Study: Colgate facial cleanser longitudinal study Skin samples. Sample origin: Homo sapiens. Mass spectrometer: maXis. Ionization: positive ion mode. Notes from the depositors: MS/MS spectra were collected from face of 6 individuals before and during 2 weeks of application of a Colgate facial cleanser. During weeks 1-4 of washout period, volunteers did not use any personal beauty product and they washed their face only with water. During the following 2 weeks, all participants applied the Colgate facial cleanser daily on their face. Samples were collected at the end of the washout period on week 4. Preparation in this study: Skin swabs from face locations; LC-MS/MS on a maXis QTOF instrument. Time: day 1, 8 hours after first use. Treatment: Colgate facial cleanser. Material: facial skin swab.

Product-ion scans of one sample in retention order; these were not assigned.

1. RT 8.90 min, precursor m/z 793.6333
117.0908 [6152] 118.0944 [1520]
145.1208 [10000] 146.1251 [990]
175.1295 [3330] 217.1828 [901]
233.1722 [3606] 289.2365 [2050]
290.2393 [984] 291.2135 [1122]
292.2222 [725] 361.2915 [738]
367.2690 [769] 465.3474 [814]

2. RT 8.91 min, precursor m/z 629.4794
125.0939 [1282] 168.1057 [814]
217.1954 [928] 273.1932 [3914]
301.2170 [10000] 302.2239 [2106]
311.2588 [4736] 312.2715 [1426]
313.2722 [967] 375.2562 [1416]
611.4727 [6030] 612.4799 [3369]
613.4762 [1225] 629.4852 [4756]

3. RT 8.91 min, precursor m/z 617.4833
259.2086 [1616] 273.1857 [5034]
285.2377 [1892] 287.2028 [9185]
288.2127 [3303] 301.2125 [1572]
313.2740 [5923] 347.2233 [2430]
361.2365 [1747] 599.4771 [10000]
600.4662 [4324] 601.4601 [2023]
615.4106 [2037] 615.4573 [3247]

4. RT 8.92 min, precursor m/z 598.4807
115.1134 [2415] 117.0901 [3174]
124.0879 [3308] 173.1512 [3535]
175.1310 [5439] 233.1697 [3972]
281.2412 [3042] 300.0552 [2776]
350.2711 [2529] 577.4495 [3232]
578.4458 [2510] 595.4904 [1958]
596.4584 [1978] 598.4809 [10000]

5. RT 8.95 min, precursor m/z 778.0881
149.0970 [1180] 159.1257 [1287]
175.1355 [1649] 280.9899 [1193]
429.9597 [1220] 430.9521 [1595]
482.4080 [1207] 541.9857 [1703]
694.0018 [10000] 694.9773 [2118]
736.0362 [3833] 775.5456 [1475]
776.5592 [1273] 778.0765 [4021]

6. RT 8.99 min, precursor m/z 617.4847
109.1038 [1108] 135.1198 [1043]
175.1322 [1666] 273.1936 [5269]
281.2446 [1118] 287.2046 [10000]
288.2117 [1818] 301.2261 [1043]
313.2738 [3528] 327.2955 [1194]
347.2375 [1420] 361.2436 [2312]
599.4816 [6665] 600.4581 [1731]

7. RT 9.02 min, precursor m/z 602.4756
117.0893 [1893] 148.1172 [1246]
166.1334 [1412] 191.0981 [1677]
281.2421 [2791] 286.2028 [3655]
297.2720 [1229] 402.3331 [1694]
412.3951 [1644] 448.3938 [1213]
486.3671 [1362] 599.4590 [1561]
599.4881 [1727] 602.4740 [10000]

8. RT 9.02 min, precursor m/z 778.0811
157.1144 [346] 199.1616 [557]
227.2021 [10000] 228.2048 [1478]
233.1672 [402] 245.9384 [322]
255.2327 [405] 359.3017 [424]
429.9590 [412] 561.9731 [831]
693.9878 [3210] 694.9899 [560]
736.0475 [1425] 775.5831 [332]

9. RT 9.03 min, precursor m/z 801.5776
95.0813 [156] 115.0747 [162]
227.1989 [524] 228.2032 [481]
229.2011 [233] 233.1627 [189]
239.1377 [158] 309.2428 [223]
425.3246 [158] 483.3155 [166]
601.3793 [158] 602.4047 [169]
799.6088 [431] 801.5771 [10000]

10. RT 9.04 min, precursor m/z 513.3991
99.0821 [2703] 142.9413 [2471]
174.1160 [2549] 181.1235 [2664]
189.1654 [3049] 203.1802 [6060]
204.1837 [2433] 263.1937 [3049]
263.2144 [2471] 264.2891 [2510]
454.3761 [3438] 511.4027 [2625]
511.4419 [3938] 513.3952 [10000]

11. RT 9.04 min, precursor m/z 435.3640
87.0390 [1891] 98.9823 [10000]
98.9981 [5415] 99.1188 [1678]
113.0605 [2175] 116.9914 [1915]
121.1129 [1962] 135.0867 [1726]
149.0177 [3145] 153.0767 [1300]
180.9933 [1631] 195.0048 [1631]
195.0710 [1749] 207.1586 [1300]

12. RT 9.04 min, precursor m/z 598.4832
195.1060 [1973] 203.1265 [2257]
227.1613 [1237] 275.1592 [2191]
281.2449 [1689] 293.1728 [1605]
334.2750 [1923] 343.3232 [1605]
539.4223 [1488] 577.4425 [2341]
580.5018 [1538] 595.4527 [2374]
596.5488 [1772] 598.4857 [10000]

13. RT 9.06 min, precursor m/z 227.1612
87.0775 [8970] 95.0843 [4952]
99.0436 [6074] 123.0822 [5793]
125.0933 [3363] 127.0725 [9715]
128.1185 [10000] 131.0842 [5044]
163.1513 [5604] 184.9807 [4110]
191.1478 [1775] 209.1552 [6354]
209.7587 [1869] 210.2517 [2336]

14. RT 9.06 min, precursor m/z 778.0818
87.0456 [2394] 117.0945 [1891]
204.1384 [1085] 227.2076 [2025]
291.2326 [1152] 449.9748 [1230]
521.3573 [1130] 693.9967 [10000]
694.0720 [2249] 694.9932 [2013]
736.0477 [3535] 774.5385 [1130]
775.6095 [1085] 776.5790 [1465]

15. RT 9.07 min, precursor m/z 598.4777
109.1020 [5931] 121.0998 [5198]
125.1362 [5140] 149.0998 [6438]
175.1348 [5931] 183.1040 [5536]
203.1339 [6723] 209.1194 [8190]
221.1835 [8248] 281.2496 [10000]
381.3407 [7905] 411.3612 [5874]
522.4147 [5198] 578.4540 [5309]

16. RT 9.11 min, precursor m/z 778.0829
233.1784 [714] 297.9477 [671]
349.2245 [671] 371.0960 [793]
429.9307 [844] 449.9681 [699]
561.9640 [1796] 693.9922 [10000]
694.9720 [1506] 736.0068 [1118]
736.0485 [1348] 775.5868 [728]
776.5704 [872] 778.0867 [2429]

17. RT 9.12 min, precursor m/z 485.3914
95.0818 [574] 109.1023 [331]
121.0992 [737] 123.1177 [370]
163.1476 [319] 189.1609 [1604]
253.1553 [1021] 271.1681 [10000]
272.1724 [2244] 273.1684 [819]
485.3939 [6152]

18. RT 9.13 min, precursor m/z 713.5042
87.0442 [224] 117.0898 [385]
168.0719 [123] 175.1064 [121]
175.1313 [183] 227.1961 [222]
239.1805 [134] 262.2143 [121]
307.1985 [142] 509.3825 [136]
511.3469 [129] 513.3320 [131]
711.5085 [140] 713.5109 [10000]

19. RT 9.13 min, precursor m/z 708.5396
95.0461 [2128] 101.0641 [2100]
121.1043 [2157] 173.1526 [2186]
175.1389 [3003] 227.1970 [10000]
228.2025 [4636] 233.1764 [2827]
239.1604 [2274] 283.2601 [3293]
351.1964 [2274] 689.5297 [2070]
705.5043 [2449] 708.5396 [5713]

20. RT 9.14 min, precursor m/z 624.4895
110.1010 [465] 170.1311 [443]
171.1408 [680] 188.1380 [645]
227.2046 [1682] 290.9255 [475]
291.9543 [504] 311.9587 [703]
475.9937 [475] 477.9891 [609]
540.0057 [723] 558.0187 [410]
622.0291 [10000] 624.4828 [664]

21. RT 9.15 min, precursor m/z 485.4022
121.0969 [782] 161.1096 [866]
189.1449 [1219] 189.1626 [1285]
190.1679 [1043] 215.1263 [792]
253.1507 [1992] 253.1810 [931]
259.2319 [782] 271.1628 [10000]
272.1700 [3352] 273.1603 [922]
465.3985 [847] 485.4005 [6733]

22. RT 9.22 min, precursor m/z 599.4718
269.2469 [310] 411.3642 [10000]
412.3714 [2423] 413.3683 [1071]

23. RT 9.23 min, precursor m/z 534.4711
153.0876 [2701] 153.1275 [3394]
193.1363 [3176] 199.1674 [8140]
207.1465 [3249] 216.1385 [2993]
250.2628 [3760] 262.2582 [10000]
263.2431 [3321] 280.2690 [4817]
301.2094 [3102] 516.4927 [4416]
517.4938 [3541] 532.4229 [2993]

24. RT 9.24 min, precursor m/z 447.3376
122.0344 [831] 123.1284 [714]
141.1610 [1486] 149.0256 [10000]
151.0199 [620] 153.1383 [936]
167.0359 [5591] 269.1261 [655]
307.1974 [2140] 327.0025 [573]
428.3882 [655] 428.4221 [795]
445.2056 [597] 445.2411 [2993]

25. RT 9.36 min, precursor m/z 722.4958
255.2275 [811] 327.0766 [1440]
383.1402 [1235] 439.2036 [3223]
440.1965 [1266] 495.2632 [3757]
496.2642 [1180] 551.3280 [3438]
552.3243 [1176] 607.3955 [3022]
608.3879 [1926] 663.4542 [10000]
664.4667 [4211] 665.4451 [895]

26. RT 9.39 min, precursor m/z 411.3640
97.0976 [6801] 109.0903 [4923]
109.1161 [4612] 169.0849 [4768]
173.0960 [4689] 191.1035 [6408]
195.1415 [5393] 257.1794 [5081]
293.2144 [5081] 317.2125 [4612]
393.2896 [4847] 393.3147 [5081]
395.3062 [6097] 409.3261 [10000]

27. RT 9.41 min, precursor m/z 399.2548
135.0737 [1893] 147.0807 [1893]
153.0951 [2681] 155.1040 [2083]
177.1235 [1987] 181.0810 [1798]
257.2706 [2083] 261.2549 [2051]
299.1452 [4858] 299.2000 [2429]
323.2064 [2019] 365.3864 [2461]
397.3350 [9653] 397.4220 [10000]

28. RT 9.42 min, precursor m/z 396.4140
85.0975 [6928] 95.0768 [6635]
95.0932 [6928] 109.1119 [8018]
164.1490 [7329] 167.0876 [8814]
199.0522 [5347] 199.1095 [5545]
213.1777 [10000] 239.1612 [9503]
261.1548 [6239] 301.2758 [6731]
341.2378 [7623] 379.2503 [4850]

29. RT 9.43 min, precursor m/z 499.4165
91.0502 [1512] 95.0936 [1597]
133.1240 [1407] 173.0752 [2185]
188.1469 [1702] 190.1623 [1912]
222.1574 [1597] 235.1926 [1471]
241.2309 [1407] 271.1667 [10000]
271.2115 [1702] 272.1722 [4790]
273.2167 [1617] 499.4154 [9644]

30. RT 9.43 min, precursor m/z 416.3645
119.0713 [1639] 123.0765 [2000]
133.0991 [1220] 151.0771 [7539]
161.0981 [1300] 174.1354 [1639]
176.0893 [1520] 177.0840 [1960]
189.0195 [1160] 191.0992 [3081]
205.1288 [1281] 227.0890 [1580]
331.2599 [1620] 416.3649 [10000]

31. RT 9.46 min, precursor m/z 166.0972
140.1084 [382] 166.0971 [10000]

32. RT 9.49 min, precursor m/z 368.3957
109.0988 [9852] 169.0886 [9852]
189.1297 [8771] 225.0388 [5079]
263.1631 [7542] 265.1835 [10000]
285.0065 [8004] 309.2078 [5846]
326.3426 [4309] 349.2624 [7847]
366.2672 [8309]

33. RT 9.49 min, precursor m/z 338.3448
99.0508 [10000] 117.0934 [8851]
123.1216 [8207] 136.1200 [6285]
139.1082 [7694] 140.1480 [5641]
194.1459 [6541] 251.2201 [7054]
259.2046 [6669] 291.1977 [7438]
301.1905 [10000] 304.3182 [4488]
336.3353 [4872]

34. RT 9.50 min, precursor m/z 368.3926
88.0730 [6706] 111.1062 [7215]
161.1259 [8355] 165.0817 [8355]
165.1223 [6327] 179.1657 [10000]
195.1478 [7089] 251.1261 [6580]
277.1790 [7850] 284.2655 [8103]
309.2868 [6963] 311.1716 [7341]
332.2706 [9748] 366.1243 [8477]

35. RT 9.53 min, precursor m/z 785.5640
109.1007 [1531] 158.1040 [1964]
175.1599 [1786] 204.1052 [1709]
225.1067 [1608] 237.1043 [1683]
321.2383 [1582] 436.3967 [2067]
467.2698 [1658] 501.2990 [2908]
585.3456 [1786] 689.5189 [1683]
766.5985 [1556] 785.5678 [10000]

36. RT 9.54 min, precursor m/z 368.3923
101.0576 [10000] 107.0882 [7700]
151.1289 [6352] 175.1477 [9321]
229.1767 [8378] 234.1841 [8109]
249.1409 [8109] 256.2779 [5674]
279.1328 [5808] 287.2604 [7839]
305.9678 [5539] 332.1752 [8782]
349.1591 [5808] 355.0883 [7839]

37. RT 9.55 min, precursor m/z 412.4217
95.0796 [446] 101.0546 [592]
123.1220 [652] 163.1431 [575]
189.1226 [558] 270.0618 [592]
296.3302 [454] 353.2632 [472]
369.3470 [523] 369.3922 [806]
393.2691 [558] 394.4140 [823]
397.3148 [497] 412.4193 [10000]

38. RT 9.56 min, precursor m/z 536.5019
249.2297 [1664] 250.2624 [1924]
252.2780 [2405] 253.2750 [1904]
262.2530 [1764] 264.2732 [10000]
265.2635 [2424] 282.2612 [2585]
282.2913 [5850] 299.3385 [1783]
506.4992 [2866] 518.5073 [6074]
519.4809 [1683] 536.5085 [9058]

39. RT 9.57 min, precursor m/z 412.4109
97.1097 [1283] 111.1276 [1317]
115.0823 [1040] 119.0834 [919]
123.0822 [1109] 126.1462 [919]
142.1356 [970] 143.0836 [1248]
170.1479 [936] 199.2078 [1092]
251.1585 [1196] 395.4272 [1022]
410.3470 [1161] 412.4054 [10000]

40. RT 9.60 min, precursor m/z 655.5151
148.1198 [802] 175.1331 [1048]
183.1120 [880] 233.1609 [1643]
261.2054 [1074] 267.1994 [802]
309.1067 [1035] 335.2701 [1242]
395.3597 [1216] 425.2845 [867]
470.4673 [789] 483.4200 [880]
653.5024 [1371] 655.5104 [10000]

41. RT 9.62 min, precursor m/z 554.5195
128.1160 [1259] 252.2512 [2218]
252.2756 [2089] 264.2669 [10000]
282.1194 [1459] 282.2776 [1416]
283.2198 [1731] 283.2579 [2003]
301.2218 [1245] 318.2889 [1187]
518.4697 [1431] 518.5104 [2361]
536.4953 [8057] 537.5012 [3162]

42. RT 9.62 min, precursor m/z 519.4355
112.0837 [1421] 115.0653 [1229]
123.1311 [1747] 159.1164 [1209]
216.1460 [1459] 223.2281 [1421]
240.2294 [2303] 258.2296 [2092]
262.2459 [1478] 269.2466 [2438]
285.2542 [1516] 329.3380 [1344]
503.3826 [1478] 519.4432 [10000]

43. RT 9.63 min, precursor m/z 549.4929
95.0880 [3674] 111.1129 [2050]
157.1178 [2050] 173.1375 [3110]
177.1147 [2686] 211.1364 [2120]
237.2337 [2262] 281.2338 [2438]
283.2588 [2191] 529.5071 [2262]
532.6051 [2050] 533.5578 [2544]
547.3936 [2651] 549.4930 [10000]

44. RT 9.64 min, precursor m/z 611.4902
87.0459 [717] 93.0689 [688]
117.0918 [823] 165.0921 [698]
209.1210 [785] 228.1986 [737]
310.3124 [1095] 339.2915 [814]
341.2919 [853] 357.2932 [688]
371.3612 [775] 608.5178 [727]
609.5425 [698] 611.4824 [10000]

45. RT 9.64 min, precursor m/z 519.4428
93.0783 [8738] 99.0367 [8634]
109.1013 [7160] 168.0876 [10000]
191.1194 [9688] 209.1824 [8214]
209.1999 [8422] 225.1997 [8422]
233.1771 [6947] 283.2294 [8001]
299.0575 [7264] 299.2289 [7264]
461.2954 [7897] 517.2933 [8951]

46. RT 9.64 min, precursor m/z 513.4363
91.0472 [1414] 109.1045 [1740]
121.1006 [1891] 123.0865 [1414]
189.1499 [2196] 189.1809 [2695]
195.1253 [1478] 227.2173 [1565]
253.2143 [1718] 271.1719 [10000]
271.2135 [3914] 272.1593 [2305]
273.1807 [1826] 285.2548 [1456]

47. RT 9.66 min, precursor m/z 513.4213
87.0459 [463] 91.0523 [938]
97.1010 [638] 107.0832 [975]
171.1164 [475] 189.1617 [3328]
193.1505 [507] 207.1833 [507]
253.1638 [1514] 271.1703 [10000]
272.1705 [2051] 273.1675 [663]
299.1973 [588] 513.4258 [7349]

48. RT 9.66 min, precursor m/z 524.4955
237.1186 [687] 238.2503 [578]
250.2529 [10000] 251.2504 [1344]
264.2701 [5127] 265.2756 [1296]
268.2652 [687] 270.2458 [1094]
278.2863 [1055] 282.2848 [765]
488.4721 [664] 491.4716 [602]
506.4886 [4907] 507.4896 [3071]

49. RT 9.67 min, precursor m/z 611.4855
97.0550 [735] 117.0965 [895]
125.1334 [735] 165.0872 [1044]
178.1194 [706] 233.1779 [726]
238.1543 [895] 263.1342 [706]
282.2814 [765] 283.2538 [835]
297.2874 [805] 355.0894 [756]
592.5585 [825] 611.4783 [10000]

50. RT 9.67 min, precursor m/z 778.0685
227.2015 [3892] 236.9662 [2920]
245.9398 [1946] 246.9214 [1930]
269.2341 [1946] 317.9578 [1744]
409.9393 [1744] 429.9664 [1544]
561.9584 [1560] 562.0087 [1510]
693.9824 [10000] 694.9971 [2717]
736.0092 [4563] 736.0830 [2214]

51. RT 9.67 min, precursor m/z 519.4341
85.0620 [1747] 93.0653 [1803]
95.0843 [2281] 135.1131 [3689]
173.0916 [1549] 200.1132 [2197]
219.1283 [1661] 219.2064 [1521]
239.0969 [2394] 273.1939 [1887]
312.2465 [1719] 516.3532 [2310]
517.3802 [1915] 519.4281 [10000]

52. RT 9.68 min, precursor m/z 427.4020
107.0868 [5137] 130.1134 [3557]
137.1190 [4348] 165.0818 [10000]
165.1140 [5259] 167.1116 [2964]
209.1145 [3635] 233.1467 [3359]
273.2496 [4426] 368.2060 [4031]
409.3190 [3794] 409.3674 [3755]
409.4312 [4072] 410.3726 [4111]

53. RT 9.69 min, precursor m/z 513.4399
133.1007 [1475] 151.1177 [1515]
163.0945 [1555] 189.1646 [3677]
245.1564 [4041] 252.1302 [1293]
257.1374 [1293] 267.1840 [1414]
271.1740 [10000] 272.1726 [1959]
273.1698 [2566] 287.2451 [2141]
299.2076 [3394] 305.2556 [4021]

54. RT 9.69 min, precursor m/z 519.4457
97.1065 [2098] 111.0722 [1235]
121.1142 [1201] 123.1200 [1506]
181.1004 [1556] 226.0532 [1015]
237.2194 [1776] 272.2453 [1844]
281.2709 [1049] 283.2031 [964]
284.2473 [1083] 311.2527 [1793]
335.2796 [1185] 519.4460 [10000]

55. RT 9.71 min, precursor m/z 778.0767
124.0855 [865] 175.1483 [745]
236.0580 [931] 252.9746 [745]
317.9371 [1249] 390.3369 [789]
429.9478 [1008] 561.9750 [1030]
694.0066 [10000] 694.9927 [1938]
715.5179 [898] 736.0450 [2004]
736.0934 [1873] 738.0638 [1019]

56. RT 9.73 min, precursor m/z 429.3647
149.0937 [505] 163.1092 [1820]
164.0835 [1159] 165.0918 [10000]
166.0988 [707] 177.0915 [618]
187.1170 [491] 189.1268 [498]
191.1100 [1888] 205.1241 [1450]
219.1344 [694] 233.1534 [977]
247.1680 [532] 289.2143 [505]

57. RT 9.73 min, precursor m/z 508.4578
226.2208 [10000] 227.2122 [2211]
237.2198 [1713] 240.2387 [3938]
244.2284 [7642] 253.2693 [1361]
254.2494 [8462] 255.2559 [1683]
258.2480 [2167] 272.2543 [1552]
282.2767 [4480] 308.3115 [1259]
310.2994 [1552] 508.4591 [2898]

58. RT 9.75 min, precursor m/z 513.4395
107.0868 [1617] 147.1120 [1136]
189.1636 [1404] 227.2179 [748]
253.1580 [1259] 254.2407 [778]
271.1715 [10000] 272.1737 [1236]
272.2076 [1594] 287.2408 [1670]
289.2043 [816] 300.3379 [770]
305.2456 [1655] 510.4985 [1785]

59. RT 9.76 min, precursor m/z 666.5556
96.0894 [5961] 119.0850 [5127]
226.0399 [5321] 229.1897 [6731]
241.2168 [6410] 284.2536 [7435]
313.1411 [4873] 334.2713 [5706]
350.2614 [6283] 352.3104 [5576]
402.3176 [5512] 418.3298 [10000]
663.4224 [7950] 664.5670 [6925]

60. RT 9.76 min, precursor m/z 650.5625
95.0507 [1365] 107.0882 [1262]
135.1151 [1382] 162.1381 [1262]
175.1517 [1229] 213.1502 [1246]
227.2000 [1212] 253.2130 [1246]
334.2733 [3123] 376.2845 [1296]
402.3403 [2474] 646.5200 [1229]
648.5179 [1382] 650.5540 [10000]
